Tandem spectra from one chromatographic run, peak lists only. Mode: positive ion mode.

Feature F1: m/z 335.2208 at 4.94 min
# abundant (over 30%)
335.2183
# less abundant (5 to 30%)
333.2043
# low abundance (up to 5%)
97.0670 / 109.0268 / 151.1105 / 202.9611 / 217.1559 / 271.2110 / 273.2118 / 276.1573 / 294.2504 / 297.1653 / 299.1595 / 301.2094 / 303.1688 / 307.1487 / 308.1392 / 317.2253

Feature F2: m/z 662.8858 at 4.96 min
# abundant (over 30%)
215.1301 / 227.1268 / 659.3844 / 660.3991 / 661.3307 / 662.8833
# less abundant (5 to 30%)
125.0971 / 163.1119 / 191.1084 / 397.2276 / 415.2350 / 435.2469 / 436.2539 / 453.2474 / 471.2632 / 607.3387 / 659.3347 / 660.8776

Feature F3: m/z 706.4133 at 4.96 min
# abundant (over 30%)
703.4109 / 706.4163
# less abundant (5 to 30%)
165.0922 / 199.1352 / 215.1296 / 227.1299 / 261.1256 / 539.3205 / 627.3627 / 628.3868 / 644.3430 / 688.3712 / 693.3750 / 703.3513 / 703.9432 / 704.3654 / 704.4385 / 704.9059

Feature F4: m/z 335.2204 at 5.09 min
# abundant (over 30%)
335.2218
# low abundance (up to 5%)
105.0656 / 137.1049 / 148.0424 / 149.0304 / 149.1331 / 150.1030 / 153.1058 / 165.0908 / 165.1345 / 173.0455 / 173.1040 / 201.1096 / 242.1036 / 271.1610 / 277.2311 / 295.2455 / 301.1050

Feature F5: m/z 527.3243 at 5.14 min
# abundant (over 30%)
385.2260 / 525.3063 / 527.3274
# less abundant (5 to 30%)
95.0846 / 135.1174 / 159.0994 / 167.1039 / 177.1128 / 185.1544 / 221.1226 / 293.2287 / 327.1959 / 354.2260 / 400.1980 / 473.3861 / 508.3136 / 525.2124 / 525.8150

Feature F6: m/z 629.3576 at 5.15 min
# abundant (over 30%)
89.0606 / 199.1329 / 215.1248 / 227.1265 / 299.1480 / 323.2546 / 335.2238 / 369.2330 / 387.2421 / 441.2509 / 469.2470 / 611.3430 / 612.3530 / 626.3231 / 626.3712 / 626.8627 / 627.3344 / 627.3789

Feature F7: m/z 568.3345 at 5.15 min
# abundant (over 30%)
565.3029 / 566.3102 / 568.3306
# less abundant (5 to 30%)
107.0840 / 133.0875 / 137.0912 / 153.0921 / 165.0684 / 199.1398 / 245.1415 / 277.2139 / 289.1689 / 343.1853 / 380.2169 / 537.3408 / 539.3288 / 541.3060 / 565.8115

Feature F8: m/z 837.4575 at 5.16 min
# abundant (over 30%)
833.4836 / 837.4631
# less abundant (5 to 30%)
169.1227 / 199.1305 / 215.1212 / 265.1748 / 335.2170 / 503.2914 / 595.3148 / 679.3539 / 685.3372 / 819.4501 / 834.4650 / 834.5355 / 835.0102 / 835.4013 / 835.4634 / 835.5081

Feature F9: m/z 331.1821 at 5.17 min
# abundant (over 30%)
105.0716 / 107.0870 / 121.1018 / 141.1151 / 162.0674 / 173.1134 / 187.1104 / 189.1097 / 216.0883 / 225.1384 / 231.2118 / 262.1367 / 263.1667 / 277.2184 / 279.2320 / 294.2824 / 295.2245 / 325.1506

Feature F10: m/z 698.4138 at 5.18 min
# abundant (over 30%)
215.1291 / 383.2448 / 665.3500 / 695.3750 / 695.4338 / 695.9028 / 696.3914 / 696.9056
# less abundant (5 to 30%)
125.0967 / 177.1109 / 209.1155 / 227.1299 / 259.1511 / 321.1975 / 337.2460 / 635.3611 / 667.3750 / 678.4004

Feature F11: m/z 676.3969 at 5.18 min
# abundant (over 30%)
227.1272 / 673.3696 / 673.8728 / 676.3879
# less abundant (5 to 30%)
89.0626 / 125.0973 / 145.0984 / 155.1057 / 215.1286 / 216.1328 / 245.1357 / 363.2138 / 365.1996 / 415.2542 / 459.2631 / 674.3750 / 674.4270 / 674.5091

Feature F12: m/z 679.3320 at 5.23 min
# abundant (over 30%)
676.3751 / 676.8945 / 677.3840 / 677.4364 / 679.3270
# less abundant (5 to 30%)
125.0943 / 133.0868 / 184.0719 / 199.1355 / 216.1304 / 277.2190 / 293.2105 / 357.2357 / 365.1544 / 455.3236 / 641.3485 / 659.4055 / 675.8817

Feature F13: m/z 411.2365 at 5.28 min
# abundant (over 30%)
411.2339
# less abundant (5 to 30%)
89.0599 / 133.1020 / 145.1008 / 157.0952 / 183.1395 / 211.0937 / 255.2002 / 324.1976 / 329.1898 / 393.3450 / 409.2188 / 409.2485 / 409.3089 / 409.3430
# low abundance (up to 5%)
151.1151 / 205.1278 / 241.1983

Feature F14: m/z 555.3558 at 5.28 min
# abundant (over 30%)
553.3339 / 555.3477
# less abundant (5 to 30%)
143.0725 / 171.0993 / 177.1138 / 227.1344 / 235.1334 / 291.1552 / 323.2585 / 337.1877 / 365.2269 / 429.2560 / 429.3670 / 508.7779 / 539.3406 / 552.3174 / 553.2682 / 553.8168

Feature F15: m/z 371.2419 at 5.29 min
# abundant (over 30%)
268.2628 / 371.2377
# less abundant (5 to 30%)
97.0656 / 127.1141 / 159.1186 / 169.1036 / 184.0758 / 239.1546 / 245.9450 / 260.1654 / 269.2640 / 286.1371 / 337.1929 / 346.6760 / 351.2880 / 352.1843 / 355.2568 / 369.2164

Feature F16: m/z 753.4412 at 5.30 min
# abundant (over 30%)
751.4451 / 753.4433
# less abundant (5 to 30%)
133.0887 / 145.1006 / 151.1142 / 215.1267 / 233.0692 / 239.1614 / 303.1938 / 313.1383 / 377.2443 / 429.2241 / 512.8218 / 557.3232 / 620.3255 / 749.4294 / 749.9370 / 750.4410

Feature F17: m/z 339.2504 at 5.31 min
# abundant (over 30%)
339.2526
# less abundant (5 to 30%)
83.0808 / 119.0829 / 153.0701 / 153.1300 / 155.0956 / 170.0764 / 213.0406 / 219.2097 / 231.7844 / 243.1061 / 261.2149 / 268.2639 / 314.1641 / 337.0774 / 337.1101 / 337.2072 / 337.6974

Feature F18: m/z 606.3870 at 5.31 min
# abundant (over 30%)
426.3203 / 603.3226 / 603.3822 / 604.3890
# less abundant (5 to 30%)
97.1003 / 142.0857 / 201.1456 / 215.1274 / 221.1480 / 321.2425 / 415.2310 / 417.2594 / 427.3547 / 567.3212 / 568.3455 / 585.3712 / 588.3817 / 603.8647

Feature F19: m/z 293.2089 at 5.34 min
# abundant (over 30%)
293.2117
# less abundant (5 to 30%)
123.1178 / 133.0987 / 135.1171 / 151.1118 / 207.1630 / 208.8079 / 221.1922 / 223.1400 / 225.0766 / 228.1273 / 228.1513 / 229.1082 / 231.1691 / 235.0904 / 250.1497 / 275.2009 / 277.2179

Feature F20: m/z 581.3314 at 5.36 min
# abundant (over 30%)
581.3296
# less abundant (5 to 30%)
95.0845 / 149.0947 / 150.1003 / 179.1096 / 189.1095 / 199.1332 / 227.1252 / 235.1317 / 245.1362 / 363.2116 / 393.2225 / 421.2246 / 534.9178 / 561.3435 / 563.3544 / 578.3672 / 579.3492

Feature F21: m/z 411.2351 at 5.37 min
# abundant (over 30%)
411.2368
# less abundant (5 to 30%)
81.0732 / 99.0780 / 141.0942 / 146.1053 / 155.1415 / 171.1213 / 213.1618 / 287.0870 / 291.1358 / 313.1133 / 357.2081 / 358.1953 / 369.1886 / 386.2033 / 395.2519 / 403.3299 / 409.2043

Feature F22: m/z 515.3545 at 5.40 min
# abundant (over 30%)
515.3558
# less abundant (5 to 30%)
153.1241 / 512.3478 / 512.8248 / 513.3406
# low abundance (up to 5%)
109.1000 / 124.0803 / 125.1416 / 159.1247 / 189.1127 / 197.0303 / 266.1597 / 295.1460 / 355.1873 / 383.2242 / 417.2536 / 460.2704 / 497.3073

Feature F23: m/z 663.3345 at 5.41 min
# abundant (over 30%)
663.3392
# less abundant (5 to 30%)
125.0983 / 161.1334 / 213.1248 / 215.1322 / 227.1321 / 249.1147 / 345.2129 / 349.2142 / 437.2151 / 475.2314 / 561.9922 / 625.2916 / 645.3637 / 660.3929 / 661.3705 / 661.4183 / 661.4815

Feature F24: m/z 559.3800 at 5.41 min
# abundant (over 30%)
559.3820
# less abundant (5 to 30%)
125.0971 / 199.1442 / 221.1283 / 227.1308 / 305.1761 / 345.2042 / 357.2069 / 385.2209 / 437.2422 / 522.9724 / 523.2753 / 523.3470 / 525.3089 / 543.3260 / 557.3107 / 557.3640
# low abundance (up to 5%)
135.1225

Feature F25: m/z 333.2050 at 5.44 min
# abundant (over 30%)
333.2026
# less abundant (5 to 30%)
93.0683 / 118.0848 / 124.0283 / 141.1239 / 163.1405 / 185.1165 / 213.1225 / 230.1100 / 243.2194 / 281.2878 / 287.1974 / 287.3123 / 288.1687 / 298.1939 / 314.1577 / 324.0921 / 331.3391

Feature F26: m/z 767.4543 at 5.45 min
# abundant (over 30%)
767.4522
# less abundant (5 to 30%)
189.1109 / 199.1350 / 215.1272 / 227.1249 / 580.3524 / 763.3800 / 763.4556 / 764.4449 / 764.9417 / 765.4439
# low abundance (up to 5%)
424.2225 / 609.3348 / 649.3671 / 763.7770 / 763.9515 / 764.3685 / 764.5406

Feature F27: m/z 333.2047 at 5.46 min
# abundant (over 30%)
333.2025
# less abundant (5 to 30%)
83.0846 / 97.1043 / 116.1108 / 139.1499 / 161.1138 / 163.1449 / 183.0723 / 185.1011 / 210.1024 / 232.0881 / 233.1190 / 239.1192 / 243.0157 / 310.1680 / 315.1765 / 316.2020 / 331.3377

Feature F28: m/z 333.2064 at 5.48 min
# abundant (over 30%)
333.2018
# less abundant (5 to 30%)
100.1184 / 147.0883 / 152.0563 / 161.0573 / 177.0141 / 207.1330 / 211.1375 / 233.0758 / 242.1913 / 262.0835 / 275.1114 / 296.0400 / 301.2263 / 321.6772 / 325.1855 / 331.2061 / 331.3430

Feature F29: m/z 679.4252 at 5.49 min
# abundant (over 30%)
677.3931 / 679.4239
# less abundant (5 to 30%)
123.1163 / 215.1290 / 216.1303 / 294.1323 / 323.2581 / 327.1818 / 423.0088 / 659.4027 / 675.3860 / 675.8752 / 676.2017 / 676.3972 / 676.5045 / 676.7227 / 676.8984 / 677.8973

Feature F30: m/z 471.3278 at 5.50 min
# abundant (over 30%)
471.3299
# less abundant (5 to 30%)
453.3293 / 468.2989 / 469.3071
# low abundance (up to 5%)
101.0594 / 128.0583 / 182.1152 / 198.1098 / 223.0832 / 271.1696 / 305.1803 / 309.6626 / 314.1557 / 329.7904 / 340.7587 / 412.7550 / 435.3242 / 455.3694

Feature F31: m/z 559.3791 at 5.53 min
# abundant (over 30%)
559.3809
# less abundant (5 to 30%)
189.1133 / 227.1279 / 556.3090 / 556.3423 / 557.3081 / 557.3624
# low abundance (up to 5%)
89.0604 / 95.0874 / 125.0950 / 149.1344 / 155.1044 / 221.1406 / 243.1618 / 373.2475 / 429.2551 / 471.2798 / 539.2578

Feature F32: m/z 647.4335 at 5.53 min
# abundant (over 30%)
647.4326
# less abundant (5 to 30%)
131.0617 / 133.0837 / 221.1362 / 227.1421 / 333.2033 / 643.3878 / 644.0166 / 644.3909 / 645.4175 / 645.4814 / 645.8746
# low abundance (up to 5%)
195.1104 / 215.1284 / 229.1438 / 627.3756 / 638.3195 / 644.8453

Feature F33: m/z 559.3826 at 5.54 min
# abundant (over 30%)
557.3621 / 559.3820
# less abundant (5 to 30%)
215.1246 / 291.1914 / 401.2265 / 556.3464
# low abundance (up to 5%)
149.0977 / 208.1203 / 245.1425 / 253.9942 / 280.2324 / 313.2765 / 319.2312 / 347.2139 / 371.2482 / 447.2741 / 462.2517 / 539.3831

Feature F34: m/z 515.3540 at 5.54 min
# abundant (over 30%)
513.3431 / 515.3566
# less abundant (5 to 30%)
121.0990 / 133.1022 / 143.0827 / 149.1337 / 287.2203 / 293.2073 / 319.2295 / 357.1871 / 371.2130 / 497.3435 / 512.3484 / 513.2675
# low abundance (up to 5%)
121.0627 / 249.0703 / 371.2975 / 471.6973

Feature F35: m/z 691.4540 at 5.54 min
# abundant (over 30%)
689.3837 / 689.4543 / 691.4619
# less abundant (5 to 30%)
167.1028 / 177.1166 / 199.1290 / 215.1270 / 227.1989 / 321.2437 / 327.2199 / 397.2244 / 493.3045 / 505.3261 / 587.3261 / 671.3843 / 687.4327 / 689.3324 / 689.9125

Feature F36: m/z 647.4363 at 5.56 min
# abundant (over 30%)
644.3900 / 645.4143 / 647.4363
# less abundant (5 to 30%)
89.0586 / 99.0420 / 99.1223 / 133.0861 / 173.1313 / 177.1146 / 193.1223 / 215.1248 / 245.1456 / 260.1715 / 333.2034 / 381.2007 / 619.3055 / 643.3557 / 644.8625

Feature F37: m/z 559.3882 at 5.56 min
# abundant (over 30%)
557.3653 / 559.3799
# less abundant (5 to 30%)
125.0638 / 202.1654 / 227.1253 / 232.1276 / 245.1373 / 351.2066 / 386.2339 / 401.2226 / 441.2955 / 505.3067 / 556.2874
# low abundance (up to 5%)
147.0800 / 165.0918 / 248.1368 / 321.2431 / 405.2363

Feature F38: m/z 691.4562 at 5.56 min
# abundant (over 30%)
689.4261 / 691.4626
# less abundant (5 to 30%)
89.0569 / 133.0890 / 167.1020 / 177.1102 / 233.1546 / 261.2154 / 421.1775 / 425.2633 / 535.3029 / 539.2690 / 604.3961 / 653.4324 / 688.4128 / 688.9295 / 689.3911 / 689.8942

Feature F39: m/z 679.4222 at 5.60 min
# abundant (over 30%)
679.4175
# less abundant (5 to 30%)
133.0842 / 199.1337 / 227.2007 / 341.2716 / 489.3015 / 491.3163 / 664.3987 / 675.9078 / 676.3948 / 676.8825 / 677.3672 / 677.8961
# low abundance (up to 5%)
161.1337 / 201.1244 / 653.3727 / 663.4123 / 672.4171

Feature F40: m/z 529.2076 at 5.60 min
# abundant (over 30%)
529.2130
# less abundant (5 to 30%)
95.0889 / 115.0739 / 133.0816 / 176.1177 / 191.1446 / 227.1769 / 238.1256 / 292.0889 / 293.0959 / 331.2463 / 414.2741 / 471.8036 / 495.2401 / 513.3372 / 527.2233 / 527.2935 / 527.3496

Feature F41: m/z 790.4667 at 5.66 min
# abundant (over 30%)
83.0910 / 125.1030 / 199.1380 / 227.1271 / 284.1966 / 475.1876 / 493.2807 / 580.8706 / 786.4349 / 786.9802 / 787.1319 / 787.4404 / 787.4786 / 787.5676 / 787.8039 / 787.9688 / 788.4296 / 788.4806

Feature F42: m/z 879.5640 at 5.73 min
# abundant (over 30%)
879.5648
# less abundant (5 to 30%)
133.0875 / 227.2023 / 293.2068 / 467.2037 / 875.5294 / 875.6021 / 876.5135 / 877.5023 / 877.5401 / 877.9937
# low abundance (up to 5%)
251.0764 / 279.2343 / 468.2073 / 507.2951 / 565.3262 / 701.4199 / 875.9954

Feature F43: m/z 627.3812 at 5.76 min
# abundant (over 30%)
624.0345 / 627.3820
# less abundant (5 to 30%)
133.0856 / 177.1109 / 307.2620 / 308.2681 / 323.2598 / 335.1881 / 353.1985 / 607.3855 / 607.8941 / 611.3608 / 616.8922 / 624.3817 / 624.8754 / 625.0388 / 625.3646 / 625.8718

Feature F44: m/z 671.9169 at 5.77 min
# abundant (over 30%)
307.2634 / 668.9059 / 669.3896 / 669.4514 / 669.8814 / 670.3922 / 671.9106
# less abundant (5 to 30%)
89.0586 / 119.0844 / 147.1159 / 199.1351 / 215.1231 / 261.1307 / 393.1568 / 651.4171 / 655.4016 / 668.3867 / 670.0474

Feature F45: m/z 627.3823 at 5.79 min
# abundant (over 30%)
624.0319 / 627.3843
# less abundant (5 to 30%)
89.0610 / 133.0867 / 227.1272 / 263.2392 / 307.2635 / 308.2646 / 399.2360 / 624.3712 / 625.0360 / 625.3874 / 625.8760
# low abundance (up to 5%)
215.1337 / 245.2251 / 541.0087 / 615.8831 / 624.8752

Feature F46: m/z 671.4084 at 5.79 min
# abundant (over 30%)
307.2621 / 669.3969 / 671.4078
# less abundant (5 to 30%)
89.0597 / 133.0813 / 159.1144 / 215.1304 / 221.1484 / 277.2107 / 304.1849 / 308.2680 / 651.4077 / 668.3994 / 668.8958 / 668.9380 / 669.8951
# low abundance (up to 5%)
173.0529 / 263.1917

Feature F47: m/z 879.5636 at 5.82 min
# abundant (over 30%)
879.5632
# less abundant (5 to 30%)
876.5269 / 877.4747 / 877.5420
# low abundance (up to 5%)
202.9605 / 215.1285 / 542.2264 / 556.2295 / 556.3499 / 581.3173 / 749.1929 / 774.5126 / 781.5157 / 795.4741 / 875.4965 / 877.6251 / 877.8489 / 878.0142

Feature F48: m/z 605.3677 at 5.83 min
# abundant (over 30%)
307.2625 / 603.3732 / 605.3710
# less abundant (5 to 30%)
89.0618 / 95.0852 / 133.0844 / 199.1363 / 215.1334 / 308.2658 / 317.1718 / 323.2636 / 449.2308 / 585.3986 / 585.8868 / 592.3799 / 602.3646 / 602.8578 / 603.8514

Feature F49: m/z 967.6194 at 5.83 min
# abundant (over 30%)
967.6185
# less abundant (5 to 30%)
307.2646 / 963.5745 / 963.6611 / 964.5844 / 965.5662
# low abundance (up to 5%)
133.0830 / 177.1127 / 209.1374 / 215.1277 / 263.2391 / 333.1894 / 346.2741 / 505.2796 / 669.3619 / 869.5748 / 945.5704 / 965.4741

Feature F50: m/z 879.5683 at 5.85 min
# abundant (over 30%)
879.5629
# less abundant (5 to 30%)
227.1288 / 781.5223 / 875.5538 / 876.5234 / 877.4547 / 877.5264
# low abundance (up to 5%)
133.0849 / 169.1180 / 215.1288 / 293.0709 / 307.2563 / 581.3391 / 625.4000 / 752.3710 / 836.5016 / 860.4832 / 876.6158

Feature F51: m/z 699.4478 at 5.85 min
# abundant (over 30%)
101.0590 / 697.4173 / 699.4382
# less abundant (5 to 30%)
89.0592 / 125.0922 / 189.1306 / 207.0536 / 215.1296 / 283.1481 / 306.1540 / 307.2589 / 403.2927 / 605.4261 / 606.4271 / 663.4581 / 664.4720 / 696.4020 / 696.4240

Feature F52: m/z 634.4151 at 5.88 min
# abundant (over 30%)
154.0848 / 454.3533
# less abundant (5 to 30%)
91.0508 / 133.0994 / 142.0840 / 145.0989 / 172.0985 / 177.0887 / 323.2604 / 346.2059 / 383.2145 / 424.3436 / 455.3553 / 472.3617 / 631.3377 / 631.4282 / 632.3613 / 632.4240

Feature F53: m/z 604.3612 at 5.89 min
# abundant (over 30%)
307.2647 / 425.3447 / 601.3556 / 602.3654 / 604.3652
# less abundant (5 to 30%)
133.1052 / 177.1068 / 199.1357 / 263.0880 / 303.3155 / 335.2311 / 426.3473 / 427.3611 / 435.2355 / 567.3481 / 583.3854 / 597.0267 / 601.8531

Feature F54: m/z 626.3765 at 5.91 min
# abundant (over 30%)
623.0316 / 624.0310
# less abundant (5 to 30%)
245.9397 / 323.2558 / 541.0090 / 622.0341 / 623.3609 / 623.8519 / 626.3741
# low abundance (up to 5%)
133.0884 / 227.9283 / 246.9160 / 274.9315 / 307.2611 / 351.9604 / 559.0228 / 624.3516 / 624.8649

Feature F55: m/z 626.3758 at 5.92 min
# abundant (over 30%)
623.0315
# less abundant (5 to 30%)
307.2625 / 323.2564 / 393.9721 / 541.0113 / 624.0293 / 624.3712 / 626.3685
# low abundance (up to 5%)
228.9105 / 289.9428 / 324.2635 / 331.9537 / 477.9828 / 542.0122 / 615.8845 / 622.0341 / 623.3596 / 623.4194

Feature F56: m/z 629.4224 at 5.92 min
# abundant (over 30%)
626.3785 / 629.4220
# less abundant (5 to 30%)
89.0607 / 133.0885 / 323.2552 / 626.8723 / 627.3415 / 627.3925 / 627.8739
# low abundance (up to 5%)
99.0349 / 101.0592 / 215.1230 / 279.2448 / 307.2617 / 335.2192 / 353.1991 / 613.3677 / 626.0255

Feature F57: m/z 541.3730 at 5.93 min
# abundant (over 30%)
541.3718
# less abundant (5 to 30%)
538.3273 / 538.8239 / 539.3259
# low abundance (up to 5%)
121.1024 / 151.1116 / 227.1323 / 275.1966 / 307.2284 / 307.2571 / 308.2752 / 310.2807 / 323.2543 / 371.2278 / 393.2249 / 523.3539 / 525.3479 / 539.8278

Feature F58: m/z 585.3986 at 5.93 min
# abundant (over 30%)
585.3966
# less abundant (5 to 30%)
307.2612 / 323.2592 / 582.3485 / 582.8479 / 583.3587
# low abundance (up to 5%)
89.0611 / 107.0889 / 133.0868 / 279.2334 / 289.1454 / 291.1931 / 293.2225 / 317.2110 / 323.7130 / 535.3645 / 577.3420 / 583.8538

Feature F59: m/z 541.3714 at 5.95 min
# abundant (over 30%)
541.3710
# less abundant (5 to 30%)
538.3250 / 538.8232 / 539.3278
# low abundance (up to 5%)
127.1111 / 177.1151 / 184.0698 / 227.1332 / 243.1131 / 245.0714 / 261.2206 / 279.2339 / 307.2572 / 323.2548 / 324.2564 / 485.3182 / 489.3615 / 490.3134

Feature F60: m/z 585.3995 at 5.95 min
# abundant (over 30%)
582.3514 / 582.8492 / 583.3554 / 585.3951
# less abundant (5 to 30%)
133.0868 / 307.2675 / 317.2094 / 323.2585
# low abundance (up to 5%)
89.0608 / 121.1026 / 153.1289 / 177.1132 / 197.1510 / 215.1262 / 283.1637 / 565.3915 / 583.4310 / 583.8317

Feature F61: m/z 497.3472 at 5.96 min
# abundant (over 30%)
497.3455
# less abundant (5 to 30%)
184.0718 / 494.3009 / 494.7956 / 495.3437
# low abundance (up to 5%)
89.0607 / 177.1055 / 181.1200 / 185.0777 / 189.1089 / 228.1286 / 245.2238 / 307.2656 / 316.1995 / 323.2623 / 446.7982 / 480.3400 / 494.2570

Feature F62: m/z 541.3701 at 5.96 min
# abundant (over 30%)
541.3749
# less abundant (5 to 30%)
538.3264 / 538.8202 / 539.3281 / 539.3777 / 539.8256
# low abundance (up to 5%)
89.0619 / 121.1026 / 133.0884 / 143.1057 / 245.1403 / 279.2376 / 307.2780 / 324.2592 / 382.1784 / 433.8462 / 490.8148 / 539.2625

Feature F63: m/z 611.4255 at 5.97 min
# abundant (over 30%)
317.2084
# less abundant (5 to 30%)
318.2116 / 609.3799
# low abundance (up to 5%)
89.0589 / 131.0866 / 135.1132 / 155.0736 / 227.1284 / 277.2060 / 319.2258 / 365.2339 / 462.2825 / 591.3715 / 596.8370 / 608.3398 / 608.3975 / 608.4502 / 608.8486

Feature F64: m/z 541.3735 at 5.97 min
# abundant (over 30%)
541.3708
# less abundant (5 to 30%)
279.2268 / 323.2606 / 538.3239 / 538.8211 / 539.3093 / 539.3519 / 539.8185
# low abundance (up to 5%)
133.0850 / 133.1029 / 227.1261 / 245.1415 / 307.2586 / 335.2156 / 357.2272 / 383.2140 / 521.3201 / 527.3223

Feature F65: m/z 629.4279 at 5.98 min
# abundant (over 30%)
626.3806 / 629.4233
# less abundant (5 to 30%)
307.2682 / 323.2530 / 335.2182 / 351.1867 / 369.1899 / 626.8765 / 627.3731 / 627.8699
# low abundance (up to 5%)
81.0704 / 89.0552 / 133.0834 / 237.0899 / 323.2884 / 400.2501 / 611.3984 / 614.5956

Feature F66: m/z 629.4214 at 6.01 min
# abundant (over 30%)
629.4232
# less abundant (5 to 30%)
369.1926 / 626.3721 / 626.8747 / 627.3675 / 627.4080
# low abundance (up to 5%)
101.0623 / 147.1169 / 221.1581 / 283.1661 / 291.1990 / 307.2626 / 332.1734 / 334.2845 / 421.2195 / 626.8047 / 627.4689 / 627.8784

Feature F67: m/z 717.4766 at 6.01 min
# abundant (over 30%)
717.4761
# less abundant (5 to 30%)
133.0851 / 307.2710 / 309.2528 / 337.2042 / 677.4195 / 697.4559 / 714.4407 / 714.9229 / 715.4344
# low abundance (up to 5%)
139.0772 / 199.1338 / 277.2178 / 429.2848 / 435.2505 / 515.3218 / 657.3986 / 713.9302

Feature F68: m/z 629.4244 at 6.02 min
# abundant (over 30%)
629.4225
# less abundant (5 to 30%)
307.2640 / 626.3766 / 627.3829
# low abundance (up to 5%)
133.0838 / 137.1381 / 157.1038 / 321.2378 / 323.2545 / 331.1753 / 351.1395 / 369.1916 / 444.7647 / 612.4146 / 620.8598 / 626.8192 / 626.8848 / 627.8751

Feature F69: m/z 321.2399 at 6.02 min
# abundant (over 30%)
321.2414
# less abundant (5 to 30%)
93.0728 / 99.1161 / 107.0686 / 159.0756 / 161.0657 / 183.0687 / 183.1393 / 189.0388 / 204.1485 / 215.0385 / 223.1310 / 237.1502 / 272.1519 / 273.0316 / 289.2159 / 303.1836 / 304.6824

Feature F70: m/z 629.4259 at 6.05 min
# abundant (over 30%)
629.4245
# less abundant (5 to 30%)
307.2629 / 626.3803 / 627.3890
# low abundance (up to 5%)
89.0608 / 109.0988 / 121.1056 / 125.0982 / 133.0887 / 135.1216 / 177.1147 / 227.2056 / 308.2694 / 319.2000 / 351.2351 / 626.5034 / 626.8668 / 627.8795

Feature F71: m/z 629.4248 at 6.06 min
# abundant (over 30%)
629.4239
# less abundant (5 to 30%)
307.2623 / 626.3815 / 627.3811 / 627.4114
# low abundance (up to 5%)
89.0598 / 189.1099 / 201.1627 / 308.2699 / 459.2572 / 599.3250 / 608.3980 / 609.3948 / 626.4289 / 626.8735 / 627.3405 / 627.4789 / 627.8849

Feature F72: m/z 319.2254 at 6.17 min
# abundant (over 30%)
319.2239
# less abundant (5 to 30%)
186.1086 / 272.1548 / 317.2109
# low abundance (up to 5%)
95.0835 / 152.1170 / 179.0776 / 181.0358 / 209.0448 / 246.9746 / 295.6811 / 297.1059 / 301.1824 / 309.1293

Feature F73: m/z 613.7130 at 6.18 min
# abundant (over 30%)
188.1028 / 319.2233 / 612.0539 / 613.7039
# less abundant (5 to 30%)
89.0580 / 133.0871 / 145.0989 / 166.0928 / 177.1109 / 221.1381 / 227.1975 / 297.2442 / 320.2242 / 333.1842 / 431.3454 / 610.3833 / 611.3713 / 611.7125

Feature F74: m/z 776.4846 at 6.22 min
# abundant (over 30%)
776.4825
# less abundant (5 to 30%)
89.0595 / 133.0886 / 177.1132 / 772.4904 / 773.4757 / 774.0052 / 774.5047
# low abundance (up to 5%)
99.1189 / 221.1394 / 227.1270 / 233.0676 / 289.1624 / 333.1923 / 743.9846 / 765.4855 / 766.0006 / 772.9650
